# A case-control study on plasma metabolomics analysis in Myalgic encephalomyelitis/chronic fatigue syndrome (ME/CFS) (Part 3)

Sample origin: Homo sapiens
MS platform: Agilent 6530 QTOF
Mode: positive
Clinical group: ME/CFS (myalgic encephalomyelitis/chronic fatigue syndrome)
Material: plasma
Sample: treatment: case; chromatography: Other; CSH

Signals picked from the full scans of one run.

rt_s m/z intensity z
205 568.426 4.2e4 1
205 659.480 2.0e4 2
206 637.466 2.2e4 2
206 450.355 1.8e4 1
206 391.284 5.4e5 1
206 478.388 4.5e5 1
206 492.404 1.5e5 1
206 803.542 1.0e5 1
206 413.265 7.5e4 1
206 435.321 6.6e4 1
206 149.023 4.1e4 1
206 464.372 3.2e4 1
206 615.453 2.2e4 2
207 593.440 2.2e4 2
208 571.427 1.9e4 2
209 549.927 4.0e4 -
209 549.414 1.9e4 1
210 338.340 2.4e4 1
210 527.400 1.8e4 2
211 505.390 1.2e4 2
212 948.719 1.2e4 1
213 439.212 1.7e4 -
214 904.691 1.5e4 1
214 860.665 1.3e4 1
215 122.058 1.5e4 -
216 816.639 1.3e4 1
217 772.614 1.2e4 1
219 368.424 6.1e4 1
221 338.341 1.1e5 1
221 382.378 5.6e4 -
221 366.263 3.4e4 1
221 702.213 1.8e4 1
221 425.445 1.2e4 1
222 675.675 4.4e4 1
222 439.460 1.7e4 1
222 301.142 1.6e4 1
224 673.527 1.2e4 1
226 419.314 1.5e4 1
226 506.419 1.5e4 1
231 460.363 1.6e4 1
241 439.212 2.1e4 -
242 366.369 1.1e4 1
242 425.196 2.7e4 -
244 241.221 1.7e4 -
248 122.061 1.2e4 -
248 776.231 1.2e4 1
250 675.542 1.9e5 1
250 227.205 4.5e4 -
254 439.377 7.4e4 1
255 558.508 8.9e4 1
256 474.414 1.8e5 1
256 701.558 1.7e5 1
256 935.750 1.3e5 1
256 544.492 6.7e4 1
256 479.374 6.3e4 1
256 501.425 4.9e4 1
256 257.211 4.8e4 1
256 457.387 2.9e4 1
256 530.476 2.6e4 1
256 516.461 2.4e4 1
257 599.502 1.6e4 1
263 754.537 3.3e4 1
264 253.239 1.2e4 -
267 239.224 4.5e4 1
267 689.558 8.7e4 1
268 730.537 1.0e5 1
268 830.568 1.7e4 1
269 226.211 2.0e4 -
271 225.208 1.3e5 -
275 780.553 3.4e5 1
275 806.569 1.7e5 1
278 212.195 1.9e4 -
280 512.502 2.7e4 -
280 782.569 3.5e5 1
281 768.555 3.0e4 1
285 756.553 1.7e5 1
285 1485.133 1.5e4 1
285 726.560 3.1e4 -
285 1459.117 1.6e4 1
286 1406.138 3.5e4 1
286 1447.117 1.2e4 1
287 725.556 7.1e4 -
287 745.556 5.7e4 1
287 1562.110 1.2e4 1
288 862.623 5.3e4 1
288 1509.132 5.0e4 1
288 577.518 2.7e4 1
288 376.394 1.8e4 1
288 703.573 2.5e6 1
288 744.553 1.2e5 -
288 1612.126 6.4e4 1
288 522.879 3.1e4 1
288 1588.128 1.8e4 1
290 806.567 2.7e6 1
290 828.549 5.3e4 1
290 764.560 2.1e4 1
290 122.057 1.3e4 -
290 1513.106 1.1e4 -
290 627.534 2.2e5 1
290 904.590 4.0e4 1
291 887.562 9.9e4 1
291 909.544 3.5e4 1
291 706.539 3.8e5 1
291 369.350 3.2e5 1
291 770.568 7.0e4 1
292 776.579 4.9e4 1
292 729.589 7.5e5 1
292 832.584 2.0e5 1
292 794.569 3.7e4 1
292 751.570 1.4e4 1
293 858.599 1.6e4 1
293 792.585 1.6e4 1
293 425.197 1.9e4 1
293 479.391 1.2e4 -
294 211.193 1.4e5 -
294 603.533 1.0e5 1
294 213.190 5.0e4 1
294 863.564 2.6e4 -
294 766.572 2.3e4 1
294 416.363 1.6e4 -
294 439.212 1.4e4 1
295 734.560 7.2e4 1
295 790.601 1.1e4 -
296 840.620 1.3e4 1
296 732.554 5.3e5 1
296 754.537 1.8e4 -
297 1514.113 9.7e4 1
297 764.527 1.2e4 -
298 1564.130 4.5e5 1
298 1586.111 3.1e4 1
298 862.510 1.7e4 1
298 1628.098 3.0e4 1
299 782.568 4.7e6 1
299 804.551 1.7e5 1
299 705.590 7.4e4 1
300 1590.144 1.1e5 1
301 1616.155 2.2e4 1
301 808.584 1.0e6 1
301 1540.126 2.1e5 1
301 830.566 3.3e4 1
301 1604.100 1.5e4 1
302 1562.110 1.6e4 1
302 1567.143 1.4e5 -
302 790.572 2.0e4 1
302 1589.125 1.1e4 -
303 536.164 2.4e4 1
303 1580.099 4.0e4 -
303 720.558 1.8e4 -
303 760.946 1.8e4 -
304 758.568 8.5e6 1
304 1516.126 9.9e5 1
304 780.551 2.6e5 1
304 1538.108 7.9e4 1
304 1538.606 1.3e4 1
305 781.050 1.6e4 -
305 1581.101 3.8e4 1
305 1475.147 1.6e4 1
305 1159.326 1.4e4 2
306 717.589 1.7e5 1
307 834.599 3.4e4 1
307 838.510 1.5e4 1
307 1542.142 1.9e5 1
307 740.528 1.7e4 1
307 1606.114 1.6e4 1
307 816.615 1.2e4 1
313 1592.157 5.6e4 1
313 818.602 2.4e4 1
313 788.585 1.7e4 -
313 716.540 1.4e4 -
313 429.372 1.2e4 -
314 784.583 2.3e6 1
314 766.573 2.1e5 1
314 1568.158 1.7e5 1
314 806.566 8.4e4 1
314 430.379 3.8e4 -
314 1550.147 3.3e4 1
314 864.524 1.7e4 1
314 746.568 1.1e5 1
314 431.385 2.7e4 1
315 1530.142 1.5e4 1
316 1595.171 1.7e4 1
316 842.636 1.5e4 1
316 1580.156 1.1e4 1
316 796.584 7.4e4 1
316 792.588 5.8e4 1
318 640.585 2.0e4 1
318 226.211 1.9e4 -
320 186.057 6.6e4 -
320 425.196 1.7e4 -
321 768.589 2.6e5 1
321 211.193 1.4e5 1
321 225.208 1.3e5 -
321 742.573 1.2e5 1
321 239.224 4.4e4 1
321 227.205 4.3e4 1
321 439.212 1.5e4 1
321 718.575 1.2e4 1
324 794.605 2.6e5 1
324 772.584 1.5e5 1
325 724.527 2.0e4 1
